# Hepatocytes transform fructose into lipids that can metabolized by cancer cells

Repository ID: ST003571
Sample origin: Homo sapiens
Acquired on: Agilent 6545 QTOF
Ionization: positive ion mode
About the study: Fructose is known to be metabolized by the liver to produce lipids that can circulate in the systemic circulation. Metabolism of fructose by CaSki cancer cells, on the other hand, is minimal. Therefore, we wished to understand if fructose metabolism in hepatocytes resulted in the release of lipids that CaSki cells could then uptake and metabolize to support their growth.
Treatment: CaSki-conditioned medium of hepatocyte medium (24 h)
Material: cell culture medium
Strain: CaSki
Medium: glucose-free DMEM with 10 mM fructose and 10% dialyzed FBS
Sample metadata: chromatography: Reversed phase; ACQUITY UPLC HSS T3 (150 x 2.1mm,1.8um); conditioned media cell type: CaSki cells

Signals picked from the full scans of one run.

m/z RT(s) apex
848.5 162 3.9e2
600.4 163 4.4e2
412.9 163 3.8e2
219.1 164 4.6e2
804.5 166 3.9e2
1342.7 167 3.0e2
348.3 168 4.3e2
313.1 168 4.1e2
457.3 168 3.8e2
251.1 168 5.4e2
716.4 168 3.1e2
323.1 171 6.5e2
198.2 171 3.3e2
410.2 171 3.2e2
588.8 171 3.3e2
764.8 171 2.8e2
214.9 172 2.8e2
302.3 173 5.0e2
880.8 174 3.0e2
653.4 176 4.8e2
278.2 176 3.3e2
669.5 176 4.2e2
653.9 176 3.6e2
892.5 176 3.1e2
522.2 177 5.3e2
606.3 177 4.5e2
670.0 177 3.3e2
609.9 177 5.3e2
647.9 177 4.9e2
214.9 177 3.3e2
528.4 177 2.6e2
631.4 178 6.0e2
592.3 178 5.3e2
631.9 179 6.1e2
647.4 180 5.7e2
277.2 180 4.6e2
609.4 181 6.5e2
625.9 181 3.6e2
603.9 181 6.3e2
258.3 182 5.2e2
